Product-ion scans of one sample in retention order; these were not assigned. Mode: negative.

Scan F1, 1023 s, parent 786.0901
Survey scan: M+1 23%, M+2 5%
MZ: [59.0133,88.0402,130.0623,141.0170,170.0436,212.0654,223.0201]
ab: [0.16,0.06,0.21,1.00,0.03,0.38,0.05]

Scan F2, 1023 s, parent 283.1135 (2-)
MZ: [88.0403,112.0517,118.9696,130.0623,152.0443,199.0702,241.0919]
ab: [1.00,0.06,0.02,0.33,0.03,0.02,0.02]

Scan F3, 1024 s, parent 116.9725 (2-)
MZ: [50.4000,51.1232,51.4338,55.2824,56.2118,59.0133,66.8498,67.3841,67.4803,73.0291,74.0022,74.9616,79.4012,89.0421,92.0839,94.1114,111.0493,111.3231,116.9726,128.4780]
ab: [0.01,0.01,0.01,0.01,0.01,1.00,0.01,0.01,0.01,0.16,0.02,0.02,0.01,0.01,0.01,0.02,0.02,0.01,0.13,0.01]

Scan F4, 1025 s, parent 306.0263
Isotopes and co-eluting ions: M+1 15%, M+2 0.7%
MZ: [59.0133,60.0167,141.0171,142.0204]
ab: [1.00,0.33,0.43,0.40]

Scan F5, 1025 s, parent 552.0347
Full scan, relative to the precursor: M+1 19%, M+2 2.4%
MZ: [59.0133,60.0166,141.0170,142.0203,223.0201,224.0237]
ab: [0.28,0.04,1.00,0.40,0.02,0.01]

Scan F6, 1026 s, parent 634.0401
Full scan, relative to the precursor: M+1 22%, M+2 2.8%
MZ: [59.0133,60.0166,141.0170,142.0203,223.0202,224.0235]
ab: [0.23,0.03,1.00,0.32,0.03,0.02]

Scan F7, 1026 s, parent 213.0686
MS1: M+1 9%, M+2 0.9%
MZ: [88.0403,89.0436,112.0516,113.0551,130.0623,131.0595,131.0657,171.0468]
ab: [1.00,0.82,0.01,0.02,0.10,0.05,0.21,0.01]

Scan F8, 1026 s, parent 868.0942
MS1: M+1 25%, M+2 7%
MZ: [88.0402,130.0623,141.0170,170.0436,212.0654,223.0201,294.0685,305.0233]
ab: [0.05,0.15,1.00,0.02,0.34,0.07,0.01,0.02]

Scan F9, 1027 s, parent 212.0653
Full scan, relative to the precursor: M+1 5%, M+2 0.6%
MZ: [88.0403,112.0517,130.0623]
ab: [1.00,0.03,0.19]

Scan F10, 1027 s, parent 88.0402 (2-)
MZ: [88.0403,91.6318,91.6350]
ab: [1.00,0.02,0.01]

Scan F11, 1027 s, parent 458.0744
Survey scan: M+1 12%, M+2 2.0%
MZ: [59.0133,88.0403,112.0517,130.0623,141.0171,170.0437,194.0550,212.0655]
ab: [0.29,0.57,0.05,1.00,0.46,0.12,0.03,0.36]

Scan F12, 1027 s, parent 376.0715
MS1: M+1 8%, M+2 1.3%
MZ: [59.0133,88.0403,112.0517,130.0623,141.0170,170.0437,194.0549,212.0655]
ab: [0.31,1.00,0.05,1.00,0.12,0.10,0.01,0.11]

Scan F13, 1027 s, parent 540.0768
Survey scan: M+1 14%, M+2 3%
MZ: [59.0133,88.0402,112.0517,130.0623,141.0171,170.0436,194.0546,212.0654,234.0471]
ab: [0.44,0.45,0.04,1.00,0.95,0.13,0.03,0.55,0.01]

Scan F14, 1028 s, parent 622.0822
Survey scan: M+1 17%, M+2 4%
MZ: [59.0133,88.0402,112.0517,130.0623,141.0171,170.0436,194.0548,212.0654,223.0201]
ab: [0.25,0.17,0.01,0.49,1.00,0.07,0.02,0.46,0.01]

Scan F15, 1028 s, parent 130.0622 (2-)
MZ: [88.0403]
ab: [1.00]

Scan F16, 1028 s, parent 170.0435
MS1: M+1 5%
MZ: [59.0133,88.0403]
ab: [0.06,1.00]

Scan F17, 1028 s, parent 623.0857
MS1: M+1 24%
MZ: [59.0133,60.0166,88.0403,89.0437,112.0517,130.0623,131.0594,131.0657,141.0171,142.0204,170.0436,171.0469,194.0550,212.0655,213.0694,223.0199]
ab: [0.30,0.04,0.18,0.03,0.01,0.49,0.03,0.15,1.00,0.31,0.06,0.03,0.01,0.35,0.20,0.01]

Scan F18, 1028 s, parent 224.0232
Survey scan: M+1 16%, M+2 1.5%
MZ: [59.0133,60.0167,141.0171,142.0204]
ab: [1.00,0.48,0.13,0.24]

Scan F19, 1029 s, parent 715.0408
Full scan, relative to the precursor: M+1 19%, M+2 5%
MZ: [59.0133,141.0171,223.0202]
ab: [0.14,1.00,0.06]

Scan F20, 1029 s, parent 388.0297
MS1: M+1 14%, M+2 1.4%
MZ: [59.0133,60.0167,141.0171,142.0204]
ab: [0.79,0.20,1.00,0.63]

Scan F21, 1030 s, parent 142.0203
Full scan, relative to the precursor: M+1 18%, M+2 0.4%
MZ: [59.0133,60.0167,91.6339,142.0204]
ab: [1.00,0.98,0.02,0.01]

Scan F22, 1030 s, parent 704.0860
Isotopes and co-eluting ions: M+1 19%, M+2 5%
MZ: [59.0133,88.0403,130.0623,141.0171,170.0436,194.0549,212.0654,223.0201]
ab: [0.22,0.11,0.32,1.00,0.04,0.01,0.40,0.03]

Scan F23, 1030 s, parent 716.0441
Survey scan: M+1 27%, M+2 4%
MZ: [59.0133,60.0166,141.0171,142.0204,223.0201,224.0235]
ab: [0.16,0.02,1.00,0.28,0.05,0.02]

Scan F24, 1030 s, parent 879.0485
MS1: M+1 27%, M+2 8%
MZ: [141.0170,223.0201,305.0232]
ab: [1.00,0.12,0.04]

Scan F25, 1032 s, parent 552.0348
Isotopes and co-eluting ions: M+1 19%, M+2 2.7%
MZ: [59.0133,60.0166,141.0171,142.0204,223.0201,224.0235]
ab: [0.28,0.05,1.00,0.38,0.02,0.01]

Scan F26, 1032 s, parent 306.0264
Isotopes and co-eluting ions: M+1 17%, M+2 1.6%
MZ: [59.0133,60.0167,141.0171,142.0204]
ab: [1.00,0.32,0.39,0.40]

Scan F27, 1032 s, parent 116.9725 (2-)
MZ: [50.3175,57.2537,59.0133,60.6217,67.9310,73.0292,73.8030,74.9615,77.6573,91.6318,99.0090,101.4226,110.5476,116.9727,118.9846,133.8609]
ab: [0.01,0.01,1.00,0.01,0.01,0.17,0.02,0.02,0.01,0.08,0.02,0.02,0.02,0.12,0.02,0.02]

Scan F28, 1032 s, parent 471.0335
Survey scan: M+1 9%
MZ: [59.0133,60.0166,61.0176,141.0171,142.0204,143.0212]
ab: [0.53,0.05,0.09,1.00,0.21,0.41]

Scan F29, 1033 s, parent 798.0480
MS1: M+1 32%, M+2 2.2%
MZ: [59.0133,60.0166,141.0171,142.0204,223.0201,224.0236,305.0232]
ab: [0.14,0.01,1.00,0.25,0.07,0.03,0.01]

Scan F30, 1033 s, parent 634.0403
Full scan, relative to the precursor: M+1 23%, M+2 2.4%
MZ: [59.0133,60.0166,141.0171,142.0203,223.0202,224.0235]
ab: [0.22,0.03,1.00,0.33,0.03,0.02]

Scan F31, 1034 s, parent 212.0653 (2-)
MZ: [88.0403,112.0518,130.0511,130.0623,130.0875,170.0439]
ab: [1.00,0.02,0.10,0.19,0.02,0.01]

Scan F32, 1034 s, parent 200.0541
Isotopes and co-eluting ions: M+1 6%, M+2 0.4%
MZ: [72.0087,74.0244,118.0511]
ab: [0.02,0.34,1.00]

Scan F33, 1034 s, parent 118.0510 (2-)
MZ: [72.0087,74.0244,118.0511]
ab: [0.06,1.00,0.23]

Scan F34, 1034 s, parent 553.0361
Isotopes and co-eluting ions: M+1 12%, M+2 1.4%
MZ: [59.0133,60.0166,61.0175,141.0171,142.0204,143.0212,223.0202]
ab: [0.29,0.02,0.04,1.00,0.19,0.31,0.02]

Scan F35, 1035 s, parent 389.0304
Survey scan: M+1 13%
MZ: [59.0133,60.0166,61.0176,141.0171,142.0204,143.0212]
ab: [0.80,0.08,0.17,1.00,0.21,0.54]

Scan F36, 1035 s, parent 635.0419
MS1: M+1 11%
MZ: [59.0133,60.0166,61.0175,141.0171,142.0203,143.0212,223.0201,225.0244]
ab: [0.23,0.02,0.03,1.00,0.18,0.24,0.03,0.02]

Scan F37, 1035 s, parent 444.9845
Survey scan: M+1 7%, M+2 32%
MZ: [59.0133,116.9725,141.0171,198.9758]
ab: [0.06,1.00,0.14,0.01]

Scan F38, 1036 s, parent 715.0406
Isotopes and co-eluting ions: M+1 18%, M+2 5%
MZ: [59.0133,141.0170,223.0201]
ab: [0.14,1.00,0.06]

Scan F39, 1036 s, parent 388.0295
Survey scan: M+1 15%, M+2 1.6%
MZ: [59.0133,60.0166,141.0171,142.0203]
ab: [0.81,0.19,1.00,0.64]

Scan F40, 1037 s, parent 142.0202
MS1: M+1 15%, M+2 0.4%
MZ: [59.0133,60.0167,142.0205]
ab: [1.00,1.00,0.02]

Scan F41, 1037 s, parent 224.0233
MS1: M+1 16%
MZ: [59.0133,60.0167,141.0171,142.0204]
ab: [1.00,0.50,0.13,0.25]

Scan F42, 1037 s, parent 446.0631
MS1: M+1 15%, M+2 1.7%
MZ: [59.0133,74.0244,116.9726,118.0511,141.0171,200.0542]
ab: [0.05,0.05,0.04,1.00,0.09,0.29]

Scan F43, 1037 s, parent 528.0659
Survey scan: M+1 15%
MZ: [59.0133,74.0243,116.9726,117.9759,118.0511,141.0171,200.0542]
ab: [0.08,0.04,0.06,0.01,1.00,0.19,0.44]

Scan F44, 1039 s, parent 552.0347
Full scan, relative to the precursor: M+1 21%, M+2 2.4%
MZ: [59.0133,60.0166,141.0171,142.0203,223.0201,224.0235]
ab: [0.27,0.04,1.00,0.39,0.02,0.01]

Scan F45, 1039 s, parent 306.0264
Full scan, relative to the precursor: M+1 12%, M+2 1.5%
MZ: [59.0133,60.0167,141.0171,142.0204]
ab: [1.00,0.33,0.40,0.40]

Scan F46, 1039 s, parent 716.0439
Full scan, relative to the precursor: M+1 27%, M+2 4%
MZ: [59.0133,60.0166,141.0171,142.0203,223.0201,224.0236]
ab: [0.16,0.02,1.00,0.29,0.05,0.03]

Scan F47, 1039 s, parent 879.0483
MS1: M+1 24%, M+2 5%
MZ: [141.0170,223.0201,305.0232]
ab: [1.00,0.12,0.04]

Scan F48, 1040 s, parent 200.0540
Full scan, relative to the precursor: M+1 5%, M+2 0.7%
MZ: [72.0087,74.0244,118.0511]
ab: [0.02,0.33,1.00]

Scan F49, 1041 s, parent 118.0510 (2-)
MZ: [72.0087,74.0244,91.6330,118.0511]
ab: [0.05,1.00,0.01,0.23]

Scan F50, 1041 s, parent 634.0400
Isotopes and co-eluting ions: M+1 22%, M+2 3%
MZ: [59.0133,60.0166,141.0171,142.0203,223.0202,224.0235]
ab: [0.21,0.03,1.00,0.31,0.03,0.02]

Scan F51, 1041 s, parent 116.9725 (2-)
MZ: [59.0133,60.3290,65.1765,65.5345,68.2081,68.9938,73.0292,79.6679,84.0681,85.5154,88.5663,91.6330,95.2713,103.5782,109.8948,111.8154,116.9725]
ab: [1.00,0.02,0.02,0.02,0.02,0.01,0.19,0.02,0.02,0.02,0.02,0.22,0.02,0.02,0.02,0.02,0.08]

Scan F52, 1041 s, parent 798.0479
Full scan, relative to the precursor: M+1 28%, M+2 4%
MZ: [59.0133,60.0166,141.0171,142.0204,223.0202,224.0236,305.0232]
ab: [0.14,0.01,1.00,0.25,0.08,0.03,0.01]

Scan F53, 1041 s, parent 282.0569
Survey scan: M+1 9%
MZ: [59.0133,74.0244,118.0511,200.0543]
ab: [0.03,0.10,1.00,0.05]

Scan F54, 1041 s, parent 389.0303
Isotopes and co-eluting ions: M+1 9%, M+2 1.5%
MZ: [59.0133,60.0166,61.0176,141.0171,142.0203,143.0212]
ab: [0.77,0.08,0.19,1.00,0.19,0.53]

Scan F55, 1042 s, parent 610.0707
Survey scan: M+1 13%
MZ: [59.0133,74.0244,116.9726,117.9759,118.0511,141.0171,200.0542,223.0198,278.0234]
ab: [0.11,0.03,0.09,0.01,1.00,0.44,0.88,0.01,0.01]

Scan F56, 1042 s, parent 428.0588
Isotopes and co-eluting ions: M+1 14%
MZ: [78.9588,96.9696,134.0473,138.9803,150.9803,192.9908,211.0015,214.9728,235.9957,346.0562,368.0379]
ab: [1.00,0.34,0.52,0.05,0.04,0.07,0.14,0.02,0.02,0.37,0.02]

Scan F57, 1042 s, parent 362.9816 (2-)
MZ: [59.0133,71.0134,89.0243,101.0244,113.0244,116.9725,119.0350,141.0171,221.0668,243.0487]
ab: [0.09,0.02,0.01,0.03,0.01,1.00,0.01,0.10,0.09,0.03]

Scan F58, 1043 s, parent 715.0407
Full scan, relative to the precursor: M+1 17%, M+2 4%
MZ: [59.0133,141.0170,223.0201]
ab: [0.14,1.00,0.06]

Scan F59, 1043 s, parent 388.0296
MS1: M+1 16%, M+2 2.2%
MZ: [59.0133,60.0166,141.0171,142.0204]
ab: [0.80,0.20,1.00,0.68]

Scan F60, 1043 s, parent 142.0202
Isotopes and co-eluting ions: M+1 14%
MZ: [59.0133,60.0167,142.0204]
ab: [1.00,0.97,0.02]

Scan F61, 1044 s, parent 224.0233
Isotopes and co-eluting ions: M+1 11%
MZ: [59.0133,60.0167,141.0171,142.0203]
ab: [1.00,0.48,0.12,0.25]

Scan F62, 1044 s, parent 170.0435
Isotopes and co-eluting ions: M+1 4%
MZ: [59.0133,88.0403]
ab: [0.12,1.00]

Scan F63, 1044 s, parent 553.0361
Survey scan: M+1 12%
MZ: [59.0133,60.0166,61.0175,141.0171,142.0204,143.0212,223.0201,225.0246]
ab: [0.29,0.03,0.04,1.00,0.19,0.31,0.02,0.01]

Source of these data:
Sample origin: Mus musculus
Instrument: Thermo Exactive Plus Orbitrap
Study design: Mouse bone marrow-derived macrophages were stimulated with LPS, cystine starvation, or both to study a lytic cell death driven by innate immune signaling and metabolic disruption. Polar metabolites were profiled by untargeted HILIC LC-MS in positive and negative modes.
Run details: genotype: wild type; material: bone marrow-derived macrophages; time: 9 h; treatment: medium control (no LPS, complete medium); method: HILIC, negative mode
Study: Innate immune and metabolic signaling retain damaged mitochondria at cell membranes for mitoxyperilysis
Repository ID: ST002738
